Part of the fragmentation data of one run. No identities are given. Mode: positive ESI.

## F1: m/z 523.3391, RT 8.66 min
- ++++ (50-100%): 523.3408
- ++ (5-20%): 184.8889; 243.0999; 252.8785; 264.2699; 268.2103; 461.3552; 465.3387; 520.4127; 521.3297; 521.4013
- + (0-5%): 98.0421; 200.9573; 459.3806; 461.3188; 466.3675; 479.3721; 480.3997; 520.1543; 520.3529; 521.5942

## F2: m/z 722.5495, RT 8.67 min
- ++++ (50-100%): 722.5487
- ++ (5-20%): 151.1556; 174.9478; 184.0762; 197.0900; 200.9558; 216.9203; 226.9487; 242.9464; 378.9103
- + (0-5%): 218.9205; 251.1312; 286.2285; 310.8568; 341.1669; 424.2805; 463.2991; 542.4896; 588.4272; 647.4966; 719.4522; 719.5094

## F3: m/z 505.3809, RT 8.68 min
- ++++ (50-100%): 463.3531
- +++ (20-50%): 461.3397; 464.3521; 465.3662; 503.4039; 505.3846
- ++ (5-20%): 184.8912; 252.8768; 462.3285; 463.2523; 464.2758; 466.3705
- + (0-5%): 121.1082; 162.8788; 185.8819; 189.1590; 446.3735; 447.3620; 464.2089; 465.2692; 473.3318

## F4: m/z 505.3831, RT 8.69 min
- ++++ (50-100%): 463.3532
- +++ (20-50%): 461.3369; 464.3533; 465.3658; 505.3906
- ++ (5-20%): 252.8819; 462.3359; 463.2247; 466.3576; 503.3526; 503.4050
- + (0-5%): 107.0891; 135.1182; 176.0673; 184.8873; 252.8531; 361.2075; 403.3121; 433.3319; 462.2358; 474.2971; 475.3307; 481.3501

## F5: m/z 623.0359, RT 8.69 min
- ++++ (50-100%): 477.9868; 540.0089
- +++ (20-50%): 226.9527; 393.9625; 455.9792; 475.9841; 558.0239; 621.4199; 621.4551
- ++ (5-20%): 125.9964; 200.9522; 204.9760; 245.9387; 247.9924; 267.9381; 269.9366; 289.9428; 321.2353; 331.9375; 335.2226; 339.1863; 343.2311; 351.9658; 352.9467; 395.9601; 413.9745; 415.9693; 416.9759; 478.9974; 539.9217; 541.0056; 557.9333; 559.0482; 561.3762; 620.4141; 620.5018

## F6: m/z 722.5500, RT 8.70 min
- ++++ (50-100%): 722.5549
- ++ (5-20%): 119.0754; 146.9832; 174.9552; 184.0746; 185.0668; 199.1343; 200.9458; 216.9212; 226.9441; 238.9288; 244.9717; 270.9766; 340.2943; 342.8824; 434.2573; 542.4847; 578.5007; 653.5279; 659.4840; 661.5118; 666.4474; 719.5013; 719.6148; 720.4995; 720.5545; 720.6036
- + (0-5%): 252.8828; 367.3168; 505.4055; 589.4878; 706.6185; 720.4464

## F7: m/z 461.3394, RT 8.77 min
- ++++ (50-100%): 461.3380
- ++ (5-20%): 459.3158; 459.3848
- + (0-5%): 151.0808; 200.9528; 219.1631; 269.2368; 281.8784; 317.3210; 419.2953

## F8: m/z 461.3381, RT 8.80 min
- ++++ (50-100%): 461.3333
- ++ (5-20%): 459.3242
- + (0-5%): 129.0713; 158.9663; 165.0927; 216.0781; 254.8454; 268.1641; 418.1740; 419.2732; 423.3491; 430.3221; 444.2867; 459.2518; 459.3876

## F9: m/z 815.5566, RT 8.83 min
- ++++ (50-100%): 184.0735
- ++ (5-20%): 185.0813; 226.9460; 812.5194; 813.5107; 815.5677
- + (0-5%): 186.0778; 336.9226; 723.5059; 783.5536

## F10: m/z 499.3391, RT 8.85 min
- ++++ (50-100%): 499.3377
- +++ (20-50%): 461.3329
- ++ (5-20%): 158.9631; 184.8953; 226.9539; 459.3218; 462.3607
- + (0-5%): 234.1644; 252.8624; 270.3298; 279.1420; 280.1407; 408.3482; 418.2915; 443.3053; 479.3415; 497.2490; 497.3571; 497.4085

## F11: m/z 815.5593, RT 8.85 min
- ++++ (50-100%): 184.0751
- +++ (20-50%): 815.5540
- ++ (5-20%): 185.0756; 226.9518; 336.9273; 404.9181; 812.5093; 813.5368
- + (0-5%): 200.9546; 337.9212; 365.1395; 782.5736; 812.4307; 813.7131

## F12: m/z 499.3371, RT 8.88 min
- ++++ (50-100%): 499.3341
- +++ (20-50%): 158.9649; 461.3367
- ++ (5-20%): 226.9486; 459.2993
- + (0-5%): 159.0995; 162.0352; 226.9164; 243.0954; 377.2964; 418.2936; 423.3644; 461.0314; 462.3157; 497.3268; 497.3611; 497.3915

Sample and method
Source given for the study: animalia
Mass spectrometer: maXis
Preparation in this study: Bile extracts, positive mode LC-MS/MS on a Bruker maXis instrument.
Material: bile
Method: positive mode LC-MS/MS, maXis
Title: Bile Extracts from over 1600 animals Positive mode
